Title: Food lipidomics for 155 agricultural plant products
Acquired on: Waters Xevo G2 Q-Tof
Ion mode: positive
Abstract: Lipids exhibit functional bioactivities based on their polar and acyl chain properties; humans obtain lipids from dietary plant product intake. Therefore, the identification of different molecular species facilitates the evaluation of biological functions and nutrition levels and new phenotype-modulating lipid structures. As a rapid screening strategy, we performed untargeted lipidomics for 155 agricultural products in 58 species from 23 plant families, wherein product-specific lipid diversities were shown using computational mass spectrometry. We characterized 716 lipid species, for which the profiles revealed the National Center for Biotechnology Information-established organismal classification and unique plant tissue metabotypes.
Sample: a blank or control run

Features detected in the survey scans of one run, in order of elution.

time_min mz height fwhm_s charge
4.92 209.084 2.2e2 2 -
4.92 198.164 2.1e2 2 -
4.92 129.100 1.9e2 2 -
4.93 1196.811 2.2e2 2 -
4.93 201.113 2.2e2 2 -
4.93 612.182 5.2e2 5 -
4.93 170.136 4.8e2 2 -
4.93 611.198 2.9e2 4 -
4.93 155.121 2.4e2 3 -
4.94 427.370 2.6e2 3 -
4.94 217.108 2.0e2 2 -
4.94 167.036 4.9e2 2 -
4.94 207.158 4.3e2 3 -
4.94 129.104 2.9e2 1 -
4.95 338.340 3.0e2 2 -
4.96 338.347 2.6e2 3 -
4.97 301.222 2.4e2 3 -
4.97 213.150 2.3e2 2 -
4.98 156.137 3.5e2 3 -
4.98 217.107 2.2e2 3 -
4.99 151.125 2.2e2 3 -
4.99 279.151 3.2e2 3 -
4.99 183.102 2.4e2 1 -
5.00 183.150 5.2e2 3 -
5.00 301.212 2.7e2 2 -
5.00 207.162 1.6e2 2 -
5.00 199.170 4.3e2 2 -
5.00 209.156 1.8e2 3 -
5.01 170.134 5.7e2 3 -
5.01 128.108 4.5e2 6 -
5.01 114.090 2.0e2 1 -
5.02 199.174 3.0e2 2 -
5.02 142.124 2.4e2 2 -
5.03 206.157 1.9e2 1 -
5.04 764.532 2.0e2 3 -
5.05 695.476 3.3e2 5 -
5.05 773.538 2.6e2 4 -
5.05 279.091 2.3e2 5 -
5.05 153.129 1.9e2 4 -
5.06 685.437 6.0e2 5 -
5.06 759.521 4.8e2 4 1
5.06 1343.938 4.5e2 3 1
5.06 338.340 4.0e2 4 -
5.06 710.519 4.0e2 5 -
5.06 1342.906 3.1e2 3 -
5.06 413.266 2.9e2 9 -
5.06 765.537 2.4e2 4 -
5.06 740.491 1.7e2 5 -
5.08 686.428 2.6e2 5 -
5.10 392.289 3.9e2 11 -
5.11 338.332 3.2e2 5 -
5.11 737.528 3.3e2 6 -
5.12 190.956 4.7e2 3 -
5.12 188.960 4.2e2 4 -
5.12 149.932 3.8e2 2 -
5.12 128.108 2.9e2 2 -
5.13 427.372 4.0e2 2 -
5.14 652.632 4.9e2 2 -
5.14 207.157 2.6e2 3 -
5.15 712.698 4.3e2 3 1
5.15 149.024 3.5e2 3 -
5.15 392.298 2.2e2 5 -
5.15 111.091 2.1e2 5 -
5.16 285.223 1.9e2 4 -
5.16 187.130 1.6e2 3 -
5.17 587.557 1.9e2 4 -
5.18 301.210 2.5e2 5 -
5.19 199.176 2.4e2 2 -
5.19 611.635 2.0e2 1 -
5.19 251.186 1.9e2 4 -
5.19 219.171 1.9e2 5 -
5.19 147.933 5.4e2 2 -
5.19 183.150 3.8e2 12 -
5.19 207.162 3.0e2 1 -
5.19 199.166 2.3e2 5 -
5.19 158.154 2.0e2 7 -
5.19 280.162 1.6e2 2 -
5.20 279.155 4.7e2 4 -
5.20 128.107 3.5e2 2 -
5.20 338.344 2.9e2 5 -
5.20 149.929 3.5e2 5 -
5.20 129.110 2.2e2 2 -
5.21 190.958 4.9e2 1 -
5.21 217.108 1.8e2 2 -
5.22 219.178 1.9e2 7 -
5.23 169.129 5.7e2 3 -
5.23 392.283 3.0e2 3 -
5.23 151.127 2.1e2 3 -
5.23 241.219 2.0e2 2 -
5.24 199.178 2.6e2 1 -
5.24 892.515 1.7e2 2 -
5.25 427.385 4.2e2 1 -
5.26 183.153 2.6e2 2 -
5.26 301.218 5.3e2 5 1
5.26 151.124 2.3e2 2 -
5.26 234.059 1.8e2 2 -
5.27 690.489 2.5e2 2 -
5.27 209.156 1.7e2 2 -
5.27 142.127 2.6e2 8 -
5.27 338.349 2.5e2 3 -
5.27 129.108 2.3e2 2 -
5.27 217.115 1.7e2 3 -
5.27 151.128 2.5e2 2 -
5.28 171.151 5.6e2 2 -
5.28 156.114 2.3e2 2 -
5.28 128.110 4.7e2 1 -
5.28 427.374 3.6e2 3 -
5.28 199.173 3.1e2 1 -
5.29 139.126 3.6e2 5 -
5.29 111.095 2.6e2 1 -
5.30 151.098 3.9e2 1 -
5.30 153.131 3.0e2 3 -
5.30 251.185 2.3e2 2 -
5.30 586.538 1.9e2 5 -
5.32 137.107 2.2e2 2 -
5.32 158.154 3.2e2 2 -
5.32 195.119 2.2e2 1 -
5.33 171.134 4.0e2 3 -
5.33 207.160 3.1e2 3 -
5.33 219.173 2.2e2 4 -
5.33 157.096 1.6e2 1 -
5.33 167.034 4.4e2 4 -
5.33 170.159 2.2e2 1 -
5.33 146.120 2.2e2 2 -
5.33 137.113 2.0e2 5 -
5.33 111.091 1.9e2 3 -
5.34 413.271 4.6e2 4 -
5.34 151.125 3.7e2 4 -
5.34 158.158 2.4e2 2 -
5.34 279.101 1.6e2 2 -
5.34 155.122 3.7e2 1 -
5.34 131.111 2.0e2 2 -
5.34 427.380 5.8e2 4 -
5.34 450.365 3.0e2 2 -
5.35 279.164 3.4e2 1 -
5.35 428.380 3.2e2 2 -
5.35 167.042 2.9e2 2 -
5.35 183.145 2.7e2 2 -
5.35 684.205 3.9e2 1 -
5.35 419.324 3.0e2 1 -
5.36 685.205 5.0e2 5 -
5.36 185.163 1.9e2 2 -
5.36 207.157 2.6e2 3 -
5.36 687.175 1.8e2 3 -
5.37 139.126 2.9e2 2 -
5.37 155.117 3.4e2 3 -
5.37 199.173 3.0e2 5 -
5.37 227.201 1.7e2 1 -
5.37 125.099 2.2e2 2 -
5.38 392.290 2.9e2 2 -
5.38 167.109 2.2e2 2 -
5.38 156.124 1.7e2 3 -
5.39 151.126 3.4e2 2 -
5.39 169.139 5.5e2 2 -
5.39 301.222 2.7e2 2 -
5.40 149.022 5.1e2 3 -
5.40 137.109 1.9e2 3 -
5.40 217.109 1.9e2 1 -
5.40 129.104 5.4e2 2 -
5.40 551.506 2.2e2 2 -
5.40 171.156 5.7e2 4 -
5.40 139.125 4.1e2 1 -
5.40 167.035 3.2e2 4 -
5.40 142.124 2.7e2 3 -
5.40 158.153 2.3e2 2 -
5.41 338.335 2.1e2 3 -
5.41 155.122 2.5e2 2 -
5.42 251.134 2.4e2 1 -
5.42 414.269 1.6e2 2 -
5.43 207.163 2.6e2 3 -
5.44 128.110 3.0e2 5 -
5.44 142.128 4.2e2 2 -
5.44 114.096 1.8e2 2 -
5.45 301.213 3.3e2 2 -
5.45 450.363 2.8e2 3 -
5.45 139.125 4.2e2 2 -
5.46 146.121 1.8e2 2 -
5.46 139.121 1.7e2 2 -
5.46 301.218 3.7e2 3 -
5.46 155.121 2.5e2 4 -
5.46 392.301 2.2e2 2 -
5.46 206.154 1.9e2 3 -
5.47 566.556 3.0e2 2 -
5.47 151.126 3.1e2 3 -
5.47 427.382 3.0e2 2 -
5.47 428.387 1.6e2 4 -
5.48 183.150 4.1e2 9 -
5.48 156.141 2.4e2 3 -
5.48 125.109 1.6e2 3 -
5.49 149.023 5.7e2 3 -
5.49 139.129 3.0e2 4 -
5.49 209.082 2.3e2 4 -
5.49 419.316 1.6e2 3 -
5.50 279.157 3.3e2 2 -
5.50 338.341 2.7e2 2 -
5.51 137.110 2.7e2 2 -
5.51 185.123 1.9e2 2 -
5.52 427.383 5.5e2 3 -
5.52 624.239 5.4e2 2 -
5.52 199.169 3.9e2 6 -
5.52 625.231 2.1e2 3 -
5.52 626.223 1.9e2 3 -
5.52 626.240 2.9e2 1 -
5.52 155.124 2.6e2 2 -
5.53 183.154 2.4e2 1 -
5.53 139.124 3.7e2 2 -
5.54 128.108 3.7e2 2 -
5.54 165.141 1.7e2 2 -
5.54 151.122 5.9e2 2 -
5.55 199.172 3.2e2 6 -
5.55 149.936 5.0e2 3 -
5.55 301.218 3.6e2 2 -
5.56 129.103 4.0e2 2 -
5.56 183.149 4.0e2 3 -
5.56 139.050 2.6e2 2 -
5.56 139.130 2.4e2 1 -
5.57 155.115 4.3e2 3 -
5.57 125.111 3.9e2 1 -
5.57 158.156 1.9e2 2 -
5.57 392.286 5.4e2 7 -
5.58 139.121 3.8e2 3 -
5.59 436.348 3.0e2 2 -
5.59 301.205 2.2e2 2 -
5.59 419.308 1.9e2 2 -
5.60 207.158 3.0e2 2 -
5.60 450.349 2.6e2 3 -
5.60 450.356 3.1e2 3 -
5.60 413.265 3.6e2 2 -
5.61 171.154 4.3e2 4 -
5.61 142.123 2.5e2 2 -
5.61 690.512 1.8e2 1 -
5.61 653.674 5.9e2 2 -
5.61 158.151 2.7e2 2 -
5.62 151.126 4.1e2 2 -
5.63 199.167 3.2e2 2 -
5.63 131.104 3.9e2 2 -
5.63 652.675 5.3e2 3 -
5.63 167.035 5.1e2 3 -
5.64 279.160 4.0e2 3 -
5.64 125.107 3.4e2 2 -
5.64 139.122 2.7e2 1 -
5.64 217.111 1.8e2 1 -
5.65 207.161 4.4e2 2 -
5.65 158.155 3.5e2 1 -
5.65 295.214 2.1e2 2 -
5.66 183.146 4.1e2 3 -
5.66 151.095 3.9e2 2 -
5.66 128.112 3.5e2 3 -
5.66 195.122 3.5e2 2 -
5.66 155.119 2.5e2 3 -
5.66 188.204 1.6e2 1 -
5.67 209.082 3.1e2 3 -
5.67 129.100 2.0e2 3 -
5.68 142.122 2.2e2 3 -
5.69 199.168 4.5e2 1 -
5.69 191.065 4.3e2 2 -
5.69 427.373 3.8e2 2 -
5.70 183.147 4.0e2 3 -
5.70 419.322 1.8e2 2 -
5.70 301.215 5.8e2 2 -
5.70 279.153 4.3e2 2 -
5.70 915.564 3.2e2 2 -
5.70 129.104 1.9e2 3 -
5.71 450.356 2.2e2 1 -
5.71 187.125 1.7e2 1 -
5.71 199.175 3.1e2 2 -
5.71 191.072 2.7e2 2 -
5.72 128.112 2.8e2 2 -
5.72 419.312 2.4e2 2 -
5.72 156.140 1.9e2 6 -
5.72 156.116 1.9e2 1 -
5.73 151.126 2.8e2 3 -
5.73 243.015 2.4e2 2 -
5.73 142.126 2.0e2 2 -
5.73 169.128 5.5e2 3 -
5.73 169.139 4.4e2 6 -
5.73 219.177 1.8e2 4 -
5.74 167.037 4.2e2 8 -
5.75 207.168 4.0e2 1 -
5.75 450.348 2.1e2 2 -
5.75 237.115 1.6e2 3 -
5.75 149.022 4.2e2 2 -
5.76 199.171 3.9e2 4 -
5.76 151.130 2.0e2 2 -
5.76 157.135 2.0e2 2 -
5.76 279.153 5.1e2 1 -
5.76 216.034 4.1e2 2 -
5.78 151.126 4.9e2 3 -
5.79 188.201 4.3e2 1 -
5.79 478.340 2.4e2 2 -
5.79 183.104 2.1e2 1 -
5.79 234.063 1.6e2 2 -
5.79 887.559 3.4e2 3 -
5.79 279.175 1.6e2 2 -
5.81 158.154 2.4e2 5 -
5.81 279.154 4.1e2 2 -
5.81 193.128 2.0e2 1 -
5.81 142.126 1.9e2 3 -
5.82 137.109 2.2e2 2 -
5.82 413.268 2.7e2 2 -
5.82 301.215 4.8e2 3 -
5.82 172.153 2.6e2 3 -
5.83 155.119 4.8e2 4 -
5.83 139.126 4.8e2 3 -
5.83 279.161 4.0e2 4 -
5.83 198.167 1.7e2 3 -
5.84 171.132 2.1e2 2 -
5.85 265.147 1.6e2 2 -
5.85 129.102 3.2e2 2 -
5.85 279.155 2.8e2 2 -
5.86 185.124 4.5e2 1 -
5.86 125.106 3.3e2 2 -
5.87 206.154 2.4e2 3 -
5.87 427.388 2.7e2 2 -
5.88 209.081 2.5e2 1 -
5.88 392.296 2.3e2 3 -
5.88 450.366 4.0e2 3 -
5.88 761.233 2.6e2 3 -
5.89 251.129 2.2e2 3 -
5.89 114.093 1.9e2 4 -
5.90 419.319 2.6e2 2 -
5.90 156.137 1.9e2 5 -
5.90 167.031 3.4e2 5 -
5.90 129.108 2.6e2 3 -
5.90 156.141 2.0e2 4 -
5.90 237.114 1.8e2 1 -
5.91 128.110 5.1e2 1 -
5.91 427.381 4.8e2 2 -
5.91 195.125 2.9e2 1 -
5.92 199.172 2.2e2 3 -
5.92 158.157 2.6e2 2 -
5.92 165.138 2.3e2 7 -
5.92 301.213 1.9e2 2 -
5.93 190.957 5.0e2 2 -
5.93 594.592 2.5e2 1 -
5.93 237.182 1.6e2 3 -
5.94 758.227 5.9e2 1 -
5.94 207.159 2.4e2 2 -
5.94 228.197 1.6e2 2 -
5.94 128.107 2.3e2 2 -
5.94 251.123 2.0e2 2 -
5.95 427.391 2.5e2 2 -
5.96 518.303 2.9e2 2 -
5.96 199.163 2.0e2 4 -
5.96 219.173 1.9e2 5 -
5.97 158.153 3.1e2 3 -
5.97 155.116 2.7e2 2 -
5.97 301.202 1.9e2 2 -
5.97 392.287 3.4e2 7 -
5.98 151.119 3.8e2 1 -
5.98 171.137 2.0e2 1 -
5.98 206.160 1.8e2 1 -
5.98 413.253 4.8e2 2 -
5.98 125.107 2.7e2 3 -
5.99 170.156 2.4e2 3 -
5.99 156.143 1.6e2 2 -
5.99 167.037 3.0e2 2 -
5.99 128.106 2.7e2 2 -
5.99 198.159 3.4e2 2 -
5.99 279.166 2.8e2 3 -
5.99 199.177 2.4e2 3 -
6.00 279.090 3.1e2 1 -
6.00 519.300 3.3e2 4 -
6.00 183.103 1.7e2 2 -
6.01 155.120 2.7e2 3 -
6.01 338.343 3.7e2 4 -
6.01 111.095 1.6e2 2 -
6.02 301.211 2.9e2 3 -
6.02 114.094 2.2e2 1 -
6.02 142.121 2.8e2 7 -
6.03 167.034 3.4e2 2 -
6.03 279.162 3.2e2 2 -
6.03 209.157 1.6e2 2 -
6.04 701.249 3.0e2 2 -
6.04 419.317 1.7e2 2 -
6.04 338.338 3.1e2 2 -
6.04 219.177 3.0e2 1 -
6.04 142.127 2.7e2 4 -
6.05 427.379 4.6e2 6 -
6.05 155.112 4.5e2 2 -
6.05 450.365 1.9e2 1 -
6.05 151.127 5.3e2 2 -
6.05 517.299 4.2e2 1 -
6.05 209.080 2.0e2 2 -
6.05 207.161 2.0e2 2 -
6.06 183.148 4.6e2 3 -
6.06 701.261 3.7e2 3 -
6.06 234.056 1.6e2 3 -
6.07 301.220 3.7e2 5 -
6.07 125.104 1.9e2 2 -
6.08 413.263 2.1e2 3 -
6.08 128.107 5.3e2 4 -
6.08 167.038 3.4e2 4 -
6.08 156.112 4.3e2 2 -
6.08 191.071 2.0e2 1 -
6.09 151.124 3.4e2 5 -
6.09 111.091 1.9e2 2 -
6.09 392.295 5.2e2 2 -
6.09 183.154 4.5e2 2 -
6.09 131.106 4.2e2 1 -
